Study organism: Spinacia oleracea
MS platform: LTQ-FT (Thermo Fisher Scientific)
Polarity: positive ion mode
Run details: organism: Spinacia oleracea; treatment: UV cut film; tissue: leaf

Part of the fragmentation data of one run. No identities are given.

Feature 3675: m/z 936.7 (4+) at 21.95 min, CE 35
904.7 : 48.8
908.6 : 76.8
912.2 : 61.5
918.8 : 49.5
921.2 : 72.4
1162.6 : 49.4
1197.8 : 53.6
1200.1 : 78.1
1205.8 : 54.1
1210.7 : 100.0

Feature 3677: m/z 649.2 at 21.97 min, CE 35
253.2 : 92.2
381.3 : 29.4
420.3 : 74.0
473.3 : 100.0
484.2 : 29.1
574.4 : 34.6
616.2 : 43.0

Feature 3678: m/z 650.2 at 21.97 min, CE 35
389.5 : 29.7
439.5 : 48.9
461.1 : 39.0
466.7 : 44.4
540.7 : 83.6
589.2 : 100.0
600.0 : 39.1
619.0 : 65.8
623.3 : 33.4
632.1 : 56.9

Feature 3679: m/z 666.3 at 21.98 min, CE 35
312.3 : 27.0
514.3 : 29.8
546.3 : 31.3
587.2 : 32.9
608.3 : 45.0
620.4 : 67.5
633.5 : 31.2
638.6 : 100.0
647.2 : 47.5
647.8 : 35.3

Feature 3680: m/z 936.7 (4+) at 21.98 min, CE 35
908.4 : 100.0
912.6 : 83.3
1152.3 : 65.4
1167.4 : 58.1
1168.2 : 60.8
1200.2 : 99.3
1200.9 : 99.6
1205.3 : 65.9
1211.3 : 87.9
1216.6 : 72.8

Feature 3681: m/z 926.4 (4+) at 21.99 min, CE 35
890.1 : 47.8
897.9 : 56.2
901.5 : 33.9
1117.3 : 36.8
1147.1 : 38.1
1183.3 : 42.5
1185.4 : 87.0
1186.4 : 75.6
1196.9 : 100.0
1197.6 : 40.6

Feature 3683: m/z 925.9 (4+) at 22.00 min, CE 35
889.9 : 46.3
894.0 : 47.1
1147.4 : 46.9
1148.2 : 49.0
1153.8 : 47.9
1183.4 : 61.6
1185.4 : 45.7
1186.4 : 65.6
1196.3 : 63.9
1197.2 : 100.0

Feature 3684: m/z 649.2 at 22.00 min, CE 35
378.9 : 72.2
408.9 : 97.2
419.4 : 30.4
433.2 : 59.7
455.3 : 57.8
473.6 : 62.3
523.4 : 81.3
535.2 : 30.3
589.0 : 31.1
631.4 : 100.0

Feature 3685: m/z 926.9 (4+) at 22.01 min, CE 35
880.9 : 29.7
889.7 : 38.1
897.8 : 69.9
901.6 : 33.3
1183.3 : 31.0
1185.9 : 100.0
1186.9 : 29.6
1191.7 : 35.7
1196.7 : 69.1
1197.4 : 46.7

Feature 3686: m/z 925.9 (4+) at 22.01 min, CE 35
889.9 : 32.5
897.5 : 48.6
898.3 : 35.3
901.5 : 39.8
1121.0 : 34.3
1153.1 : 37.5
1185.4 : 66.3
1190.8 : 33.6
1196.8 : 100.0
1201.9 : 33.2

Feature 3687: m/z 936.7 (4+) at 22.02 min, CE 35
885.8 : 46.0
904.7 : 56.6
912.4 : 48.3
1161.6 : 57.8
1167.7 : 82.2
1199.8 : 71.4
1200.7 : 96.6
1205.5 : 71.8
1210.8 : 100.0
1216.4 : 53.1

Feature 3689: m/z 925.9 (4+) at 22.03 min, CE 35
893.8 : 37.1
897.8 : 65.6
910.4 : 48.4
1118.4 : 34.7
1166.5 : 33.2
1185.2 : 46.7
1185.9 : 64.1
1190.7 : 47.9
1196.1 : 49.5
1196.9 : 100.0

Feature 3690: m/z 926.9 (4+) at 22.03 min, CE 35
897.7 : 79.0
898.6 : 63.5
1148.3 : 50.5
1153.1 : 35.9
1185.4 : 93.0
1187.1 : 40.1
1191.4 : 50.1
1196.5 : 85.6
1197.3 : 100.0
1202.3 : 86.3

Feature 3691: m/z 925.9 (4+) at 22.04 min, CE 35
878.3 : 46.9
897.5 : 54.5
910.1 : 45.6
1137.3 : 40.7
1148.0 : 37.7
1150.7 : 41.5
1185.3 : 55.1
1190.8 : 36.4
1196.4 : 78.6
1197.0 : 100.0

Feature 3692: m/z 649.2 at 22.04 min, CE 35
374.2 : 53.1
473.2 : 45.3
556.1 : 34.9
559.0 : 30.3
572.5 : 49.8
601.2 : 100.0
603.3 : 72.4
605.3 : 50.6
631.3 : 53.3
632.7 : 35.1

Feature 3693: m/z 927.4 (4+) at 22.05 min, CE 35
882.5 : 34.6
889.9 : 41.4
898.9 : 38.8
1137.8 : 37.1
1183.6 : 53.1
1186.2 : 88.4
1187.1 : 34.8
1197.1 : 100.0
1198.0 : 54.9
1202.7 : 50.4

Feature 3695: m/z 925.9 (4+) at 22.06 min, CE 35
889.9 : 26.2
897.8 : 26.9
1120.9 : 22.6
1132.2 : 16.9
1183.3 : 18.2
1185.6 : 25.8
1186.2 : 51.2
1190.9 : 49.8
1191.8 : 16.7
1196.8 : 100.0

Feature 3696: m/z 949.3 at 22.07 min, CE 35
309.0 : 24.3
332.0 : 36.1
347.1 : 73.8
389.2 : 86.9
479.0 : 100.0
520.9 : 23.1
549.5 : 33.6
641.1 : 32.8
722.5 : 29.6
753.7 : 38.9

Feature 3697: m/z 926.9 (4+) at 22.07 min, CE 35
861.4 : 53.3
890.2 : 62.7
898.1 : 57.5
1117.7 : 43.3
1174.2 : 43.3
1185.4 : 100.0
1186.4 : 58.2
1190.9 : 59.8
1196.9 : 85.4
1202.2 : 53.4

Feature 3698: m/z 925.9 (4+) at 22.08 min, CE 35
893.5 : 41.3
897.4 : 67.9
898.2 : 28.2
1101.2 : 29.2
1144.6 : 34.1
1147.3 : 51.5
1153.2 : 54.4
1185.5 : 85.0
1196.7 : 100.0
1201.7 : 32.6

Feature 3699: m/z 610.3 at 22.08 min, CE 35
195.1 : 16.2
236.1 : 10.7
365.2 : 12.7
368.2 : 10.2
397.2 : 93.8
398.2 : 23.8
436.1 : 10.6
448.2 : 100.0
449.2 : 22.1
577.2 : 21.8

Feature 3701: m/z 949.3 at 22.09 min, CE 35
309.3 : 34.8
332.1 : 71.6
347.1 : 100.0
359.1 : 60.4
389.3 : 45.6
479.3 : 83.8
522.2 : 29.8
722.6 : 62.1
749.6 : 30.4
864.7 : 24.3

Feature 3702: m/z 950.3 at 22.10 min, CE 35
480.4 : 42.8
549.0 : 54.6
593.6 : 45.9
707.2 : 43.7
722.6 : 96.3
723.7 : 39.1
750.5 : 46.1
902.7 : 70.3
925.5 : 100.0
928.2 : 99.4

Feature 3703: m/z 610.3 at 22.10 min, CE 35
195.1 : 16.6
236.1 : 8.9
365.2 : 14.5
368.2 : 11.2
397.2 : 96.5
398.2 : 23.0
436.1 : 12.5
448.2 : 100.0
449.2 : 19.8
577.2 : 21.6

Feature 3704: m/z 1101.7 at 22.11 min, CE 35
339.2 : 5.3
485.3 : 16.7
486.2 : 9.2
504.3 : 7.5
607.3 : 10.9
647.3 : 25.1
665.2 : 100.0
891.5 : 8.8
1043.3 : 20.6
1083.5 : 24.4

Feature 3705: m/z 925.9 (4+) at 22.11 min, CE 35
885.4 : 34.4
890.2 : 59.1
897.9 : 62.3
1119.1 : 43.7
1147.7 : 41.6
1153.4 : 41.2
1174.1 : 37.0
1185.9 : 100.0
1196.6 : 60.9
1197.5 : 53.6

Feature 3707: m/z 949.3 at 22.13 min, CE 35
347.1 : 50.1
389.2 : 100.0
429.5 : 24.8
479.2 : 38.3
592.3 : 26.7
593.2 : 26.9
749.6 : 19.7
757.2 : 24.0
786.1 : 34.0
886.7 : 24.4

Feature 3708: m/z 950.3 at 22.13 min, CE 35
346.2 : 32.9
348.3 : 33.8
388.8 : 100.0
713.3 : 33.1
723.6 : 38.1
740.9 : 52.8
791.5 : 36.9
820.0 : 88.9
838.3 : 48.9
847.5 : 58.9

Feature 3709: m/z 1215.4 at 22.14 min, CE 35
508.2 : 100.0
607.4 : 17.0
811.5 : 30.8
891.7 : 53.7

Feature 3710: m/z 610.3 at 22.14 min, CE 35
195.1 : 17.6
236.1 : 8.9
365.2 : 14.5
368.2 : 11.8
397.2 : 97.3
398.2 : 22.2
436.2 : 12.4
448.2 : 100.0
449.2 : 20.2
577.3 : 24.9

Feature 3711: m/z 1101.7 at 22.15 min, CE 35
339.2 : 6.6
485.3 : 19.0
486.3 : 9.9
504.3 : 5.4
607.2 : 9.4
647.3 : 26.0
665.2 : 100.0
891.4 : 4.5
1043.3 : 13.1
1083.5 : 20.5

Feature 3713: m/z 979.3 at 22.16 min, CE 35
332.3 : 63.6
346.1 : 26.0
347.0 : 55.2
389.2 : 93.2
479.2 : 100.0
729.9 : 20.0
731.5 : 22.3
817.5 : 21.8
856.5 : 20.2
961.6 : 22.9

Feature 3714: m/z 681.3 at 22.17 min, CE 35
422.2 : 28.3
509.7 : 39.1
512.3 : 36.8
608.7 : 46.2
649.5 : 31.7
656.8 : 45.9
663.3 : 100.0
664.3 : 26.1
666.6 : 63.0
667.3 : 62.5

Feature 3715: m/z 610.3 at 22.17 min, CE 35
195.1 : 16.2
236.2 : 9.7
365.2 : 11.8
368.2 : 9.3
397.3 : 98.1
398.3 : 21.9
436.1 : 11.1
448.2 : 100.0
449.2 : 21.4
577.2 : 23.0

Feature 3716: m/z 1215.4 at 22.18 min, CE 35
389.3 : 27.1
607.1 : 100.0
780.3 : 57.6
1041.3 : 60.7
1183.7 : 63.6

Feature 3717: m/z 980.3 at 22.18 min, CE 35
331.9 : 43.8
343.7 : 27.1
389.4 : 48.4
390.1 : 75.0
480.2 : 100.0
642.3 : 29.5
672.9 : 49.0
812.1 : 47.7
819.2 : 35.6
962.5 : 39.5

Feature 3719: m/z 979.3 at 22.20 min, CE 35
317.2 : 39.8
327.1 : 16.0
339.1 : 36.9
345.2 : 13.2
347.3 : 49.6
358.8 : 11.5
389.2 : 100.0
479.1 : 80.2
798.1 : 12.9
950.4 : 15.2

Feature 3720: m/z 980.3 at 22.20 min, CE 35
331.3 : 34.3
332.0 : 59.2
346.9 : 53.7
389.2 : 100.0
778.2 : 34.7
818.2 : 78.3
851.0 : 17.4
928.5 : 74.6
944.0 : 60.6
963.0 : 62.8

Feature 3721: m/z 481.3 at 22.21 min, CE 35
303.1 : 15.8
371.2 : 77.0
427.2 : 14.4
445.2 : 100.0
463.1 : 30.8

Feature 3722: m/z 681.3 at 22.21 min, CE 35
350.2 : 30.4
396.2 : 40.8
562.2 : 37.2
599.5 : 23.6
617.7 : 41.2
651.8 : 37.4
655.7 : 27.1
659.9 : 100.0
663.1 : 28.0
666.6 : 50.5

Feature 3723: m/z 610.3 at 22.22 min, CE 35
195.1 : 17.9
365.1 : 14.3
368.2 : 10.5
397.2 : 100.0
398.2 : 23.3
436.2 : 13.8
448.2 : 99.2
449.2 : 22.4
577.2 : 23.9
578.2 : 9.8

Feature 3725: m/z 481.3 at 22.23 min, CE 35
303.3 : 14.4
371.3 : 78.6
427.2 : 13.7
445.1 : 100.0
463.2 : 33.6

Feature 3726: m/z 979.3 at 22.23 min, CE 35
339.0 : 78.0
347.2 : 67.2
389.0 : 86.4
413.2 : 24.9
479.0 : 100.0
516.4 : 25.5
693.5 : 24.6
792.4 : 35.9
844.9 : 58.7
946.4 : 49.7

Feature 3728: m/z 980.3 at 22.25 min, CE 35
389.1 : 76.8
390.2 : 61.6
479.0 : 94.4
480.3 : 88.3
551.2 : 31.9
789.7 : 89.6
851.0 : 29.4
900.8 : 61.1
944.1 : 32.6
945.5 : 100.0

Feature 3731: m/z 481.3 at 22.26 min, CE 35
303.3 : 11.3
371.3 : 83.1
427.1 : 14.0
445.3 : 100.0
463.3 : 30.5

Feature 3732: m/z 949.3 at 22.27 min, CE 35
330.6 : 14.0
347.4 : 15.1
359.2 : 22.2
389.2 : 55.3
479.2 : 100.0
512.5 : 14.8
534.1 : 12.4
592.6 : 17.5
593.5 : 15.7
765.5 : 14.3

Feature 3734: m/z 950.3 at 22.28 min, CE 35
309.0 : 67.9
389.4 : 33.7
643.2 : 47.3
734.3 : 58.9
788.2 : 33.3
840.2 : 46.5
842.1 : 36.3
843.7 : 28.6
849.2 : 100.0
907.9 : 93.0

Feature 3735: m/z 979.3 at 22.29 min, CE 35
332.2 : 30.2
347.2 : 30.7
558.1 : 22.3
744.6 : 60.9
816.0 : 62.6
872.4 : 69.5
926.9 : 100.0
927.9 : 44.5
933.3 : 34.2
960.7 : 27.4

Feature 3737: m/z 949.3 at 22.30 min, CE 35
309.2 : 46.3
347.0 : 48.4
359.1 : 42.5
389.3 : 51.3
479.0 : 100.0
505.9 : 34.6
722.4 : 37.9
861.3 : 37.7
863.1 : 41.2
874.6 : 35.0

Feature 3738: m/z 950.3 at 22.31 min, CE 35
389.1 : 100.0
479.2 : 89.4
480.1 : 75.7
516.3 : 77.2
641.9 : 66.1
749.6 : 57.1
790.0 : 61.6
907.9 : 85.1
909.3 : 68.7
918.4 : 78.2

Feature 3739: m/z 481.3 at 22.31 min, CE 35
303.3 : 12.0
371.3 : 91.8
427.2 : 18.3
445.1 : 100.0
463.2 : 31.0

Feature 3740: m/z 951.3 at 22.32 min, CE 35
351.1 : 16.1
459.1 : 20.0
586.9 : 52.1
768.6 : 22.9
837.0 : 39.5
901.2 : 15.6
910.0 : 100.0
922.2 : 76.2
923.5 : 23.5
930.6 : 39.6

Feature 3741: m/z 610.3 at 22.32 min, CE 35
195.1 : 16.7
365.2 : 15.7
368.2 : 12.0
397.2 : 95.6
398.3 : 26.5
436.1 : 13.7
448.2 : 100.0
449.2 : 24.5
577.2 : 23.4
578.3 : 9.0

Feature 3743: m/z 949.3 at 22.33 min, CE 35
309.2 : 62.5
330.3 : 18.0
347.3 : 35.3
359.2 : 23.6
389.3 : 74.0
479.1 : 100.0
800.3 : 18.2
892.7 : 16.9
912.9 : 52.4
917.1 : 28.4

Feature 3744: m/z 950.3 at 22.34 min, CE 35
346.2 : 39.4
641.7 : 100.0
733.6 : 45.3
774.1 : 55.1
779.6 : 65.4
853.6 : 61.2
861.1 : 77.4
917.4 : 64.4
924.2 : 68.4
928.0 : 67.2

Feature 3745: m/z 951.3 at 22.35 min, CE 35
596.8 : 56.6
674.0 : 52.5
735.4 : 40.7
767.6 : 37.8
789.3 : 45.6
835.5 : 33.2
841.2 : 100.0
856.1 : 33.7
895.9 : 34.6
922.1 : 50.8

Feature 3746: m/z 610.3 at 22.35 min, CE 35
195.2 : 19.1
365.2 : 13.5
368.2 : 11.2
397.2 : 89.0
398.3 : 24.0
436.2 : 11.5
448.2 : 100.0
449.2 : 25.4
577.2 : 19.9
578.2 : 10.0

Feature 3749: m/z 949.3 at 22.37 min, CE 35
309.0 : 36.1
388.0 : 33.2
479.3 : 100.0
733.4 : 52.0
739.5 : 31.0
740.6 : 40.9
820.4 : 35.0
916.3 : 35.9
930.2 : 32.7
931.3 : 24.7

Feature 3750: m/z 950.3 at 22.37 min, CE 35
345.3 : 66.0
479.1 : 38.0
684.4 : 33.4
733.2 : 39.0
740.6 : 40.2
777.9 : 100.0
905.9 : 33.8
918.3 : 46.4
928.1 : 48.5
934.1 : 52.4

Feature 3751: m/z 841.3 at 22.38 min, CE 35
522.2 : 36.2
611.1 : 15.7
626.2 : 22.6
643.1 : 59.7
647.2 : 60.0
652.1 : 44.8
679.2 : 69.4
684.1 : 100.0
805.1 : 17.4
809.2 : 55.7

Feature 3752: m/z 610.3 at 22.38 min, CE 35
195.1 : 17.8
236.2 : 9.2
365.2 : 14.0
368.2 : 11.7
397.3 : 96.5
398.4 : 24.3
436.1 : 14.2
448.2 : 100.0
449.2 : 26.2
577.2 : 21.8

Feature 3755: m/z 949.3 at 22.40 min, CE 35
475.6 : 39.6
592.3 : 69.0
627.4 : 31.7
668.3 : 28.8
722.6 : 38.8
786.1 : 45.6
854.3 : 84.3
869.9 : 57.0
930.0 : 64.6
931.9 : 100.0

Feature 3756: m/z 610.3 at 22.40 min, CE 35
195.1 : 18.0
236.2 : 10.5
365.3 : 15.4
368.3 : 10.5
397.3 : 100.0
398.3 : 21.8
436.1 : 13.9
448.2 : 99.2
449.2 : 23.6
577.2 : 23.9

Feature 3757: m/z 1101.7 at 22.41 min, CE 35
339.2 : 4.2
485.3 : 12.9
486.2 : 8.4
504.3 : 7.1
607.3 : 7.3
647.3 : 24.2
665.2 : 100.0
859.3 : 4.4
1043.4 : 18.4
1083.5 : 23.0

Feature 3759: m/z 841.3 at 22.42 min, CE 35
490.2 : 13.2
522.3 : 23.6
611.1 : 13.1
626.1 : 20.4
643.1 : 46.9
647.3 : 57.3
652.0 : 30.2
679.2 : 69.4
684.1 : 100.0
809.2 : 45.7

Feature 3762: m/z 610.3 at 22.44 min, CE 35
195.1 : 16.6
365.2 : 14.8
368.2 : 10.5
397.2 : 100.0
398.2 : 22.9
436.2 : 12.0
448.2 : 90.5
449.2 : 23.3
577.2 : 20.8
578.3 : 8.7

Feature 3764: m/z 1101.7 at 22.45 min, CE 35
485.3 : 15.4
486.2 : 6.2
504.3 : 5.9
607.3 : 9.6
647.3 : 30.2
664.7 : 9.5
665.3 : 100.0
891.5 : 5.2
1043.3 : 18.4
1083.6 : 22.2

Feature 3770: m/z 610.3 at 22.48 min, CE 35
195.1 : 18.9
236.2 : 9.1
365.2 : 14.8
368.2 : 12.1
397.2 : 96.1
398.2 : 22.7
436.1 : 13.4
448.2 : 100.0
449.2 : 22.7
577.3 : 24.5

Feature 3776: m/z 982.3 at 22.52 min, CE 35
391.3 : 100.0
415.6 : 45.4
447.1 : 50.3
476.0 : 44.7
595.4 : 60.8
670.2 : 42.1
828.5 : 78.5
837.5 : 69.5
935.6 : 53.9
950.6 : 53.0

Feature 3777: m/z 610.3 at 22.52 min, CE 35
195.1 : 17.7
236.1 : 11.0
365.2 : 13.7
368.2 : 12.8
397.2 : 100.0
398.2 : 24.2
436.1 : 14.1
448.2 : 98.2
449.3 : 23.6
577.2 : 22.5

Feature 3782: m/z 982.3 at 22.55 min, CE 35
325.6 : 27.2
415.4 : 34.3
623.2 : 29.3
632.2 : 29.2
641.2 : 82.0
642.5 : 100.0
797.4 : 24.9
805.5 : 31.9
864.1 : 31.6
943.2 : 48.5

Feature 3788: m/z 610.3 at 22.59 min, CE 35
195.1 : 20.2
236.1 : 9.5
365.2 : 12.7
368.1 : 11.3
397.2 : 97.8
398.2 : 22.5
436.1 : 12.2
448.2 : 100.0
449.2 : 22.3
577.2 : 23.7

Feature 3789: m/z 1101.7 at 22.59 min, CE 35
339.2 : 5.8
485.3 : 19.6
486.3 : 6.7
607.2 : 10.4
647.3 : 29.5
665.2 : 100.0
891.2 : 7.6
892.2 : 6.5
1043.2 : 19.1
1083.5 : 23.3

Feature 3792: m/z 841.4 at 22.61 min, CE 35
464.2 : 13.2
490.1 : 10.5
626.3 : 27.9
629.1 : 9.7
647.2 : 56.5
652.1 : 43.7
679.2 : 30.0
684.1 : 30.9
791.2 : 12.9
809.2 : 100.0

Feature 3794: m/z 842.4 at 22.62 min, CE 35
490.2 : 11.1
626.2 : 26.0
647.2 : 61.3
648.3 : 13.1
652.1 : 39.4
679.1 : 29.1
684.1 : 32.7
791.2 : 10.8
809.2 : 100.0
810.1 : 21.1

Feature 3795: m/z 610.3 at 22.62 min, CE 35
195.2 : 15.2
236.2 : 8.7
365.2 : 12.4
368.2 : 11.7
397.2 : 100.0
398.2 : 20.1
436.1 : 13.3
448.2 : 93.8
449.2 : 23.2
577.2 : 25.1

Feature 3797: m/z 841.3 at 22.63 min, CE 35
464.3 : 12.0
490.2 : 10.1
626.3 : 24.7
629.2 : 9.3
647.2 : 59.8
652.1 : 42.6
679.1 : 23.7
684.2 : 31.4
791.3 : 10.6
809.1 : 100.0

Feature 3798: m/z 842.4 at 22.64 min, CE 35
490.2 : 11.6
626.1 : 26.7
629.1 : 10.9
647.1 : 63.5
652.2 : 41.9
679.1 : 33.8
684.1 : 35.7
791.2 : 11.2
809.2 : 100.0
810.1 : 20.2

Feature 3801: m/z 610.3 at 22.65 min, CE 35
195.1 : 17.5
365.2 : 13.9
368.1 : 9.7
397.2 : 95.2
398.2 : 23.1
436.1 : 11.2
448.2 : 100.0
449.3 : 23.7
577.2 : 22.4
578.3 : 9.5

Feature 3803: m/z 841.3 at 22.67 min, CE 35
464.2 : 10.8
490.2 : 12.6
626.2 : 27.1
629.1 : 11.2
647.2 : 57.1
652.2 : 37.5
679.1 : 25.9
684.1 : 29.8
791.2 : 12.5
809.1 : 100.0

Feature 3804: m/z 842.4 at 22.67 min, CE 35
464.2 : 11.4
626.2 : 29.4
647.1 : 62.4
648.1 : 10.9
652.2 : 42.6
679.1 : 33.7
684.1 : 35.4
791.1 : 12.2
809.2 : 100.0
810.2 : 15.5

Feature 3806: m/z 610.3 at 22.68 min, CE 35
195.1 : 19.2
236.2 : 9.4
365.2 : 14.2
368.2 : 10.8
397.2 : 100.0
398.3 : 21.9
436.1 : 15.8
448.2 : 94.9
449.2 : 19.5
577.3 : 23.1

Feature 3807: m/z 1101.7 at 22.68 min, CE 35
339.1 : 7.6
485.2 : 21.2
486.2 : 8.9
504.3 : 6.8
607.2 : 11.3
632.2 : 4.8
647.3 : 32.0
665.3 : 100.0
1043.3 : 18.5
1083.5 : 23.5

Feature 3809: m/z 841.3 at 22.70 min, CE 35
464.3 : 13.5
490.2 : 11.7
626.3 : 30.7
629.2 : 10.4
647.3 : 61.1
652.2 : 44.7
679.1 : 27.5
684.1 : 32.5
791.2 : 11.4
809.2 : 100.0

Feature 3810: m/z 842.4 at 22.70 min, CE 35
464.2 : 11.7
626.2 : 33.8
647.2 : 63.3
648.2 : 11.7
652.2 : 45.2
679.1 : 28.1
684.1 : 33.9
791.2 : 12.6
809.2 : 100.0
810.2 : 18.6

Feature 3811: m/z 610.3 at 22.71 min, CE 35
195.2 : 18.0
236.1 : 10.4
365.2 : 14.0
368.2 : 14.7
397.2 : 94.3
398.3 : 24.0
436.1 : 14.4
448.2 : 100.0
449.3 : 21.4
577.2 : 21.3

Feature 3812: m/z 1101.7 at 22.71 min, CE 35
391.3 : 6.7
485.3 : 16.0
607.3 : 12.3
647.3 : 27.1
664.7 : 6.2
665.3 : 100.0
892.3 : 6.7
970.4 : 7.7
1043.5 : 15.9
1083.6 : 25.4

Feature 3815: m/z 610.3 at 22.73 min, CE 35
195.1 : 17.2
365.2 : 13.8
368.1 : 11.8
397.2 : 98.9
398.2 : 22.4
436.1 : 13.8
448.2 : 100.0
449.2 : 26.0
577.2 : 23.1
578.3 : 9.2

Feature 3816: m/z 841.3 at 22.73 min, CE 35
464.2 : 11.3
522.2 : 9.2
626.2 : 26.4
629.3 : 9.8
647.2 : 56.8
652.3 : 39.5
679.1 : 28.0
684.1 : 31.4
791.3 : 11.5
809.1 : 100.0

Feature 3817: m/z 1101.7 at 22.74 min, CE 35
339.2 : 5.7
391.2 : 5.6
485.3 : 17.4
486.3 : 8.5
504.3 : 4.8
607.2 : 12.5
647.2 : 24.2
665.3 : 100.0
1043.3 : 15.0
1083.6 : 24.1

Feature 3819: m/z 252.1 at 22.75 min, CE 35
206.1 : 100.0
233.9 : 97.7

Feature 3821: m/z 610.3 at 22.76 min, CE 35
195.1 : 18.9
236.2 : 8.7
365.2 : 14.9
368.1 : 12.1
397.2 : 99.0
398.3 : 22.3
436.1 : 13.7
448.1 : 100.0
449.2 : 25.9
577.3 : 23.3

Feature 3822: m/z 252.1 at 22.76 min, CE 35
206.1 : 100.0
233.2 : 12.7
234.0 : 90.9

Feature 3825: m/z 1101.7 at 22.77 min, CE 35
339.1 : 8.4
485.3 : 22.2
486.3 : 11.2
607.2 : 10.2
647.2 : 31.4
665.2 : 100.0
891.6 : 5.7
892.4 : 5.9
1043.4 : 17.0
1083.5 : 28.6

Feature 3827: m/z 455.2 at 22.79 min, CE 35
189.2 : 30.3
207.2 : 42.8
231.1 : 43.5
273.2 : 11.2
291.1 : 49.5
297.2 : 25.2
315.1 : 19.5
333.1 : 11.2
419.1 : 42.5
437.0 : 100.0

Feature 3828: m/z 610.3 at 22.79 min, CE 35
195.1 : 17.8
236.2 : 10.0
365.2 : 15.2
368.3 : 11.2
397.2 : 100.0
398.2 : 24.7
436.0 : 14.7
448.2 : 98.5
449.2 : 19.2
577.3 : 23.5

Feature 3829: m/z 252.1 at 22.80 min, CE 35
206.1 : 100.0
233.3 : 15.9
234.0 : 90.2

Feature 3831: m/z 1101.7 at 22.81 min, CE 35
339.2 : 5.9
485.2 : 14.8
486.2 : 9.3
607.3 : 10.6
647.3 : 23.5
665.2 : 100.0
745.3 : 4.4
892.4 : 4.3
1043.4 : 11.6
1083.6 : 23.4

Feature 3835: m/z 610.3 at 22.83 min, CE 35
195.1 : 16.3
365.2 : 13.8
368.1 : 11.1
397.2 : 97.2
398.2 : 26.1
436.2 : 12.3
448.2 : 100.0
449.2 : 24.2
577.2 : 22.2
578.3 : 8.5

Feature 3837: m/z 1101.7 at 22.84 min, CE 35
485.3 : 14.4
486.2 : 8.4
607.3 : 9.8
647.2 : 28.2
665.3 : 100.0
891.4 : 5.7
892.5 : 5.5
970.4 : 5.1
1043.3 : 14.0
1083.5 : 23.7

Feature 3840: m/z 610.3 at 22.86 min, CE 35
195.1 : 19.7
365.2 : 13.5
368.1 : 12.5
397.2 : 99.8
398.2 : 24.8
436.1 : 12.6
448.2 : 100.0
449.3 : 24.2
577.2 : 22.4
578.2 : 9.5

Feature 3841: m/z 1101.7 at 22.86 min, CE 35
485.2 : 18.2
486.2 : 7.3
504.3 : 5.0
607.2 : 10.3
647.4 : 27.5
665.3 : 100.0
892.3 : 4.9
970.4 : 4.6
1043.4 : 11.7
1083.6 : 25.5

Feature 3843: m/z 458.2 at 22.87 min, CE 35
133.3 : 27.0
134.2 : 13.2
173.2 : 74.6
174.2 : 100.0
191.1 : 49.5
192.1 : 44.4
209.1 : 33.2
210.0 : 13.6
439.2 : 10.1
440.2 : 55.0

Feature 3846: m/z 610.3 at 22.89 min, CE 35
195.2 : 17.3
236.2 : 9.1
365.2 : 15.4
368.2 : 11.5
397.3 : 100.0
398.4 : 20.8
436.2 : 13.9
448.2 : 99.9
449.2 : 23.3
577.2 : 23.5

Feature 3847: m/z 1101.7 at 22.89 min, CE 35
339.1 : 6.4
485.2 : 16.0
486.2 : 10.1
607.3 : 13.5
632.3 : 6.9
647.3 : 28.1
665.3 : 100.0
891.3 : 5.5
1043.4 : 18.3
1083.6 : 24.6

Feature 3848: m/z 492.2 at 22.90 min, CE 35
191.0 : 8.1
209.2 : 16.1
321.3 : 7.0
345.3 : 5.8
418.6 : 8.0
455.1 : 7.4
456.2 : 33.8
456.9 : 100.0
474.3 : 7.8
475.4 : 7.5

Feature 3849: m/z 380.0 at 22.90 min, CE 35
310.1 : 7.0
311.2 : 32.6
312.0 : 100.0

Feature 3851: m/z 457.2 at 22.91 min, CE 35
133.2 : 32.6
158.1 : 6.2
173.2 : 100.0
191.2 : 54.6
209.2 : 34.7
230.9 : 8.1
381.1 : 4.9
403.1 : 5.5
438.6 : 8.7
439.2 : 16.0

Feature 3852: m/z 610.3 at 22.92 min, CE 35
195.1 : 15.9
236.2 : 9.2
365.3 : 13.2
368.2 : 12.3
397.2 : 95.3
398.2 : 24.2
436.1 : 12.6
448.2 : 100.0
449.2 : 21.9
577.2 : 20.3

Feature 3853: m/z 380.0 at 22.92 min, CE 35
310.0 : 9.7
311.2 : 46.8
312.0 : 100.0

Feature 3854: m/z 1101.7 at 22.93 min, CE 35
339.2 : 7.9
485.3 : 17.6
486.3 : 7.6
504.3 : 5.9
607.2 : 10.3
632.4 : 5.0
647.2 : 34.4
665.3 : 100.0
1043.3 : 16.9
1083.6 : 28.0

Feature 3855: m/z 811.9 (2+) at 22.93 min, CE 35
666.2 : 21.9
680.2 : 67.4
681.0 : 25.4
723.0 : 25.0
736.8 : 100.0
737.6 : 49.8
788.5 : 24.2
1164.7 : 14.0
1165.6 : 21.8
1222.5 : 12.5

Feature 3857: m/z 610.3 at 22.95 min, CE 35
195.1 : 17.5
365.2 : 15.5
368.2 : 11.2
397.2 : 96.4
398.2 : 25.2
436.1 : 15.4
448.2 : 100.0
449.2 : 24.6
577.2 : 23.7
578.3 : 9.2

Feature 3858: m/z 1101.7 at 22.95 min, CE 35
339.2 : 4.9
485.2 : 14.7
486.1 : 12.5
607.4 : 8.6
647.3 : 28.5
665.3 : 100.0
891.3 : 7.7
892.3 : 5.8
1043.3 : 20.7
1083.6 : 24.4

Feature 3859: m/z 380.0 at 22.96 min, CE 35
310.2 : 15.2
311.2 : 51.1
312.0 : 100.0

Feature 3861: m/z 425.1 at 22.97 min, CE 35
248.7 : 9.0
326.4 : 3.8
339.2 : 100.0
345.8 : 3.8
365.2 : 7.4
380.5 : 3.7
389.1 : 13.7
406.5 : 11.5
407.4 : 11.7
408.2 : 24.7

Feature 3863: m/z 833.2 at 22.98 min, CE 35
318.2 : 28.8
333.1 : 100.0
339.0 : 45.1
477.1 : 14.5
495.1 : 24.3
572.8 : 17.6
758.8 : 14.0
803.3 : 14.2
808.5 : 15.6
809.4 : 52.0

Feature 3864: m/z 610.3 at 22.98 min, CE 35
195.1 : 17.5
236.1 : 8.5
365.2 : 15.4
368.2 : 11.0
397.2 : 98.0
398.2 : 22.6
436.2 : 13.4
448.2 : 100.0
449.3 : 23.6
577.2 : 23.4
